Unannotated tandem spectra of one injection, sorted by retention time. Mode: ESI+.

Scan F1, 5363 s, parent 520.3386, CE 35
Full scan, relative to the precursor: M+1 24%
s, over 20%: 502.4888 | m, 5 to 20%: 184.0876

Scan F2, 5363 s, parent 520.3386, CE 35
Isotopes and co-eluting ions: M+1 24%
s, over 20%: 503.4548 504.4366 | m, 5 to 20%: 183.9978 185.0838 | w, up to 5%: 186.1503 502.4164

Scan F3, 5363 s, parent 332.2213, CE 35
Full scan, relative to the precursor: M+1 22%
s, over 20%: 230.1745 242.1997 260.0727 303.3697 | m, 5 to 20%: 135.0972 158.9582 175.0844 210.2253 223.2279 228.1920 301.0597 316.1094 | w, up to 5%: 145.1725 178.0197 240.8693 283.1582

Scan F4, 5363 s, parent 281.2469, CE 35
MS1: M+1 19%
s, over 20%: 246.3031 264.2371 | m, 5 to 20%: 150.0979 198.0805 254.0889 | w, up to 5%: 161.1199 183.1467 184.1206 199.9942 212.0686

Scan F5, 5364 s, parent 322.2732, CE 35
s, over 20%: 118.9495 127.0863 233.9989 235.8606 263.0876 276.0391 290.0325 291.2555 294.1415 304.2322 307.2288 | m, 5 to 20%: 135.9274 140.9984 184.1592 209.0962 251.1121 252.1371

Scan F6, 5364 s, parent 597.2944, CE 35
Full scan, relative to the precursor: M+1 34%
s, over 20%: 227.0448 286.1725 312.1954 512.2641 513.3327 | m, 5 to 20%: 201.0189 262.0120 287.1442 313.2733 427.1573 484.3220 485.3104 | w, up to 5%: 228.0831 399.2941 470.2802 580.5328

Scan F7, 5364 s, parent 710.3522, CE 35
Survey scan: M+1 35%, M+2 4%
s, over 20%: 597.2707 | w, up to 5%: 286.2367 312.2404

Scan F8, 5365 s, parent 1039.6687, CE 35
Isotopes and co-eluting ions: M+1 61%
s, over 20%: 502.5353 503.6130 520.3920 521.3427 522.4515 | m, 5 to 20%: 504.4979 534.4834 623.2171 624.4676 | w, up to 5%: 535.5690 625.3606

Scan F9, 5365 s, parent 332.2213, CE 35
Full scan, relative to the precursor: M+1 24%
s, over 20%: 134.8938 211.1354 241.0338 242.1434 259.0383 260.1642 302.3088 303.2266 | m, 5 to 20%: 135.9935 212.0324 229.1414 230.0573 314.3242 315.3094 316.2411 | w, up to 5%: 145.1188 156.1357 176.2113 177.0522 199.0551 228.2872 300.3498

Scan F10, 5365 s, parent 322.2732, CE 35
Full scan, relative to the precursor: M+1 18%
s, over 20%: 169.0550 194.0861 247.1954 252.0596 267.1460 272.1629 278.0215 295.3673 304.3595 305.1076 | m, 5 to 20%: 203.0045 206.0137 221.2278 273.1260 276.2133 278.8169 281.2558 298.7177 308.3221

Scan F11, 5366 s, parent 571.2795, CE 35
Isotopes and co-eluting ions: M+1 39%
s, over 20%: 166.1209 485.7100 486.3174 | m, 5 to 20%: 183.9968 201.0070 286.1972 338.2885 401.1743 458.2805 468.3596 552.4006 | w, up to 5%: 192.1146 553.4954

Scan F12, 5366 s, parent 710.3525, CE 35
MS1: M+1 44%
s, over 20%: 597.2521 | m, 5 to 20%: 312.3110 | w, up to 5%: 286.2093

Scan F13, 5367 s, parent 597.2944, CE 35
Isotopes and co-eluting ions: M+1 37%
s, over 20%: 227.1220 286.2732 312.2087 313.2672 512.2833 513.3002 | m, 5 to 20%: 201.0382 262.0311 287.2636 427.2567 484.2509 485.3260 | w, up to 5%: 197.0436 228.2071 303.2822 390.2183 399.1573 428.2905 494.2720 579.3522

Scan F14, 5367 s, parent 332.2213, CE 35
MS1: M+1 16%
s, over 20%: 134.9012 210.2336 211.2077 229.1434 241.1219 242.0999 259.1581 260.0714 302.2438 303.2676 315.3316 316.2563 | m, 5 to 20%: 135.9046 145.1036 173.1935 174.9122 177.1522 201.1753 228.1811 230.2029 300.2682 314.1066

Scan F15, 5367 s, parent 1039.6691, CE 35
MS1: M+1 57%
s, over 20%: 502.4195 503.5034 520.4658 521.3807 522.4507 | m, 5 to 20%: 504.5645 535.5605 623.4163 624.4034 982.8044 | w, up to 5%: 534.3639 625.4628

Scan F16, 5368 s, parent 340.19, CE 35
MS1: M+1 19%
s, over 20%: 227.1361 255.0303 | m, 5 to 20%: 111.9375 161.0426 179.0818 211.1179 213.1857 218.1958 237.1518 | w, up to 5%: 187.0827 197.0103 225.0779 257.1663

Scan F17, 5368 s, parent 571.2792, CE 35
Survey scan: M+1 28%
s, over 20%: 166.0316 486.2070 | m, 5 to 20%: 201.0175 286.2021 401.2007 458.2694 485.4833 552.3798 | w, up to 5%: 183.9774 192.1239 338.2803 468.3335 553.4832

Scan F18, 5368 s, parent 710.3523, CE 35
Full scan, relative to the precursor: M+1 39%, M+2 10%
s, over 20%: 597.2828 | w, up to 5%: 312.2667

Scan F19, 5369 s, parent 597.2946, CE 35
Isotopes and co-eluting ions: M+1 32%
s, over 20%: 227.0422 286.1812 312.1885 484.2497 512.2575 513.3159 | m, 5 to 20%: 201.0484 228.1976 262.0084 287.3033 313.2648 390.3136 399.1595 427.1444 485.2996 | w, up to 5%: 303.3129 364.2068 494.3023 580.3597

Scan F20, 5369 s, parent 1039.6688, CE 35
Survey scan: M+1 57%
s, over 20%: 502.3083 503.4674 520.4254 521.3466 522.4235 | m, 5 to 20%: 504.4995 535.5060 623.3534 624.2998 625.2042 | w, up to 5%: 534.5929 536.4476

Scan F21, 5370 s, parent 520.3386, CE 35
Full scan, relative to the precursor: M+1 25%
s, over 20%: 183.9789 502.4359 503.5261

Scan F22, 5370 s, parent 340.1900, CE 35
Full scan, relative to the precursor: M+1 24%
s, over 20%: 179.0515 227.1528 255.1659 | m, 5 to 20%: 111.9702 160.8981 187.0537 197.0417 210.9961 213.1874 218.2214 229.1460 237.0279 257.1512 | w, up to 5%: 130.9147 199.1134

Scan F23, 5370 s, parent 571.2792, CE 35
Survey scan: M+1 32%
s, over 20%: 166.0901 486.1101 | m, 5 to 20%: 201.0716 286.1375 485.4748 552.3836 | w, up to 5%: 338.1965 401.1828 468.3370

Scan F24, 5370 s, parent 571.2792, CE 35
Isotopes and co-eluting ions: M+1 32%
s, over 20%: 166.0193 486.1172 487.1472 | m, 5 to 20%: 201.0514 286.0931 485.4828 | w, up to 5%: 192.0714 338.1771 401.2060 458.2060 554.2562

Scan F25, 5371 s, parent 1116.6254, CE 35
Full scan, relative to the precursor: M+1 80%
s, over 20%: 490.1391 520.4370 904.5728 1019.5302 1044.9961 | m, 5 to 20%: 900.6731 933.4276

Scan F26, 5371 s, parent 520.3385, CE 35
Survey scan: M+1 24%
s, over 20%: 502.4276 503.4913 | m, 5 to 20%: 184.0067

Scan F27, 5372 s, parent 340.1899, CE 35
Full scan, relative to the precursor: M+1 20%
s, over 20%: 179.1407 227.1736 255.0913 | m, 5 to 20%: 111.9825 161.0116 197.1424 218.1950 225.0928 237.0628 257.1384 | w, up to 5%: 131.0544 138.0747 174.9879 187.1477 198.9760 211.0277 213.0790 229.2557

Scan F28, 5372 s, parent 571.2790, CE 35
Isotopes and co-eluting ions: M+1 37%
s, over 20%: 166.0996 486.0164 487.2354 | m, 5 to 20%: 286.1192 | w, up to 5%: 192.1428 201.0572 554.3646

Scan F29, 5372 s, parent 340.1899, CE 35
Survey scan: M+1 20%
s, over 20%: 111.9087 179.0720 227.0431 228.0887 255.0894 256.1461 323.2299 | m, 5 to 20%: 160.9964 180.1496 187.0460 197.0681 213.0032 218.1596 225.0385 237.1872 | w, up to 5%: 130.9688 137.9719 175.0180 178.2185 219.2390 229.1540 257.1169

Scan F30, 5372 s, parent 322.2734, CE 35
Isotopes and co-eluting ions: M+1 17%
s, over 20%: 105.0948 114.8566 155.1124 252.1946 261.2868 276.0879 280.2272 287.3205 291.0082 294.1964 304.0510 307.0807 310.3339 | m, 5 to 20%: 213.1066 226.1425 238.2889 249.0250 251.0727 312.7208

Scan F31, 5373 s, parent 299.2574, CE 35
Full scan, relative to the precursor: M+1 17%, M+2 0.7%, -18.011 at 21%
s, over 20%: 263.2769 281.2010 286.1427 | m, 5 to 20%: 165.0957 185.1067 225.2007 227.1229 245.1090 | w, up to 5%: 170.9232 197.1206 198.9877 211.0743 287.1771

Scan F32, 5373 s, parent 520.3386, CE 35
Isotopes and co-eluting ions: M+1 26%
s, over 20%: 184.0554 502.4489 503.4359

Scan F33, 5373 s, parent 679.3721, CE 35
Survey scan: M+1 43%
s, over 20%: 340.2487

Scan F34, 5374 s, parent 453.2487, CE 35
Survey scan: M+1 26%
s, over 20%: 340.2003

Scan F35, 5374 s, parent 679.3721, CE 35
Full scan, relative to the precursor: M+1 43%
s, over 20%: 340.2621 341.2319

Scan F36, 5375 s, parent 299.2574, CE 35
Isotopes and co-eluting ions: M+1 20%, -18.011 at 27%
s, over 20%: 263.1718 281.2147 286.1429 | m, 5 to 20%: 165.1823 184.9999 211.1009 225.1028 245.1744 | w, up to 5%: 169.1198 171.0115 193.1254 197.1615 199.1186 227.0542

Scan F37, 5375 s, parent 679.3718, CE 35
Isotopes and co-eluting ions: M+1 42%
s, over 20%: 340.3320

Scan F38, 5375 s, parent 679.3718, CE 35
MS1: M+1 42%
s, over 20%: 340.3085 341.2599

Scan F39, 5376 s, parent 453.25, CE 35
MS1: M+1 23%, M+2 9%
s, over 20%: 340.2333

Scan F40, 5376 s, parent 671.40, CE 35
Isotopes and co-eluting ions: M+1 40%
s, over 20%: 340.1821 382.2885 512.5393 557.8359 625.6197 639.0895 653.4822 654.2889 | m, 5 to 20%: 319.2338 391.8196 430.3928 438.1804 447.4399 479.2476 487.2979 499.8831 550.3110 551.6287 554.3654 557.1009 558.6075 609.2361

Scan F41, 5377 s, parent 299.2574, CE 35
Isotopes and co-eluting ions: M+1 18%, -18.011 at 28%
s, over 20%: 263.2386 281.1624 286.2589 | m, 5 to 20%: 165.0653 211.1800 225.2281 227.1468 245.2610 287.3109 | w, up to 5%: 182.9705 185.0542 197.0792 198.9554 201.1754 221.2047

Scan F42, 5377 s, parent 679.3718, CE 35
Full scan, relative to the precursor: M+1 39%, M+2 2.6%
s, over 20%: 340.2384

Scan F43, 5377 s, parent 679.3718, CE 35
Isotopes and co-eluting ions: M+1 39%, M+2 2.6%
s, over 20%: 340.2277 341.3473

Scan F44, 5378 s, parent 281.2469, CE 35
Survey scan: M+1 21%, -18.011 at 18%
s, over 20%: 263.1863 | m, 5 to 20%: 225.1235 245.1953 | w, up to 5%: 170.9825 185.2001 197.1806 211.1473 221.2411

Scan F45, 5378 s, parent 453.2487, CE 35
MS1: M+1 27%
s, over 20%: 340.2362

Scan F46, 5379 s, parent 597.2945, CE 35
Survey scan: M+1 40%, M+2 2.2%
s, over 20%: 286.2125 312.1676 512.3003 | m, 5 to 20%: 201.0319 227.1360 303.3167 399.1099 427.1729 484.2778 494.5056 | w, up to 5%: 390.2745 444.1928 468.3480

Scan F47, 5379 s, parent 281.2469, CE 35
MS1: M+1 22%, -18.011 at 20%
s, over 20%: 263.2032 | m, 5 to 20%: 197.1150 211.1477 221.0724 245.2371 | w, up to 5%: 183.0807 185.1013 225.0365

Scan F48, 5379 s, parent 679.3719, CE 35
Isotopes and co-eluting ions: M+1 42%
s, over 20%: 340.3392 341.2722 342.2985 | m, 5 to 20%: 663.4450 | w, up to 5%: 335.2405 645.0207

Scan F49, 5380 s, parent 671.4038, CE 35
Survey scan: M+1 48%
s, over 20%: 340.2792 462.9985 593.2163 598.3049 627.5286 652.8353 653.6808 | m, 5 to 20%: 238.9288 243.0429 265.2852 268.0588 301.2936 324.9878 385.3781 406.8616 492.3414 536.2480 539.6065 575.3001 639.4408 646.0119 652.0622

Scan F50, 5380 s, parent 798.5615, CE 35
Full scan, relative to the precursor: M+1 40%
s, over 20%: 780.5950 | m, 5 to 20%: 279.0101 680.7150 684.6409 | w, up to 5%: 503.3792

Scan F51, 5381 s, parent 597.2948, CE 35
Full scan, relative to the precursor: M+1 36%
s, over 20%: 227.1364 286.1381 312.1606 512.3288 | m, 5 to 20%: 200.9660 303.3045 427.2618 444.3358 484.3484 | w, up to 5%: 390.3303 399.1869 409.2519 449.4637 468.3417 494.3575

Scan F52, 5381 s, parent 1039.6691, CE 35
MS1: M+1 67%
s, over 20%: 502.3975 520.3792 | m, 5 to 20%: 623.3356 | w, up to 5%: 534.5334 980.5508

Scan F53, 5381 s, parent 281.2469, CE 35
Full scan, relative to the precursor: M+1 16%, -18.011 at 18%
s, over 20%: 263.1844 | m, 5 to 20%: 133.0071 221.2539 225.0698 239.1908 245.2685 | w, up to 5%: 169.0069 199.1855 211.0428

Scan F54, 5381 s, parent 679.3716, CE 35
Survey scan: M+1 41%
s, over 20%: 340.2629 341.1987 342.4036 | m, 5 to 20%: 352.4330 662.5281 663.5001 667.6949 | w, up to 5%: 227.2764 355.1924 518.2832 654.2018

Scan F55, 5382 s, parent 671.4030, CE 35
s, over 20%: 340.2520 652.8788 653.8140 662.4294 | m, 5 to 20%: 335.3839 390.3549 402.3198 403.1404 418.3894 477.0324 558.4811 571.6208 573.6920 580.9831 584.6440 586.4161 613.2789 637.6331 639.2311 | w, up to 5%: 281.8490 629.4852 654.6508

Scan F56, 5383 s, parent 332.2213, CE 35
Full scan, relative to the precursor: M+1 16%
s, over 20%: 135.0310 210.1035 229.1122 241.1441 259.0376 302.2120 | m, 5 to 20%: 175.0470 211.1152 314.3229 315.1375 | w, up to 5%: 145.0331 156.0764 172.9264 177.0884 225.0476 226.9810 231.2086 243.0585 302.8394

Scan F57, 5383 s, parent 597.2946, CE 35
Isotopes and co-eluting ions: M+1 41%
s, over 20%: 227.0491 286.2064 312.1662 512.3120 | m, 5 to 20%: 201.0891 303.2427 399.1886 427.1995 444.2382 449.1984 484.2391 | w, up to 5%: 364.3657 494.2799

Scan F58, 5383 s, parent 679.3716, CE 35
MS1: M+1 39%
s, over 20%: 340.2534 341.2509 342.2704 | m, 5 to 20%: 663.4221

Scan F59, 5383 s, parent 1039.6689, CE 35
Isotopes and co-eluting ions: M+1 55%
s, over 20%: 502.3480 520.3496 | m, 5 to 20%: 623.4607

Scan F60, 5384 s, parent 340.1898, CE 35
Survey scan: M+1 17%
s, over 20%: 111.9205 178.9851 180.1069 219.1051 227.0958 228.0777 229.1817 255.1558 256.0969 257.1501 | m, 5 to 20%: 112.9394 161.0974 161.9818 181.1345 187.2056 198.1130 214.2173 218.1726 226.2365 238.0793 323.2452 324.3217

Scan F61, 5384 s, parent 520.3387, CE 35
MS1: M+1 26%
s, over 20%: 502.4247 | m, 5 to 20%: 184.0736

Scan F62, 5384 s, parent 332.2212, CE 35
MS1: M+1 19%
s, over 20%: 135.0007 210.1879 229.1756 241.0894 259.1938 302.2349 | m, 5 to 20%: 156.0500 174.8674 177.1185 201.0395 211.0039 300.3400 314.2279 315.1708 | w, up to 5%: 145.0281 227.1851 231.2190 247.1255

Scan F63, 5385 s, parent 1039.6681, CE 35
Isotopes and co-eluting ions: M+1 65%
s, over 20%: 502.3918 520.3895 | m, 5 to 20%: 534.3438 623.3804

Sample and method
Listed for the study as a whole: food metagenome, blank sample
Acquired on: LTQ-FT (Thermo Fisher Scientific)
This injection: organism: food metagenome; food: Pork sausage Vienna
Dataset: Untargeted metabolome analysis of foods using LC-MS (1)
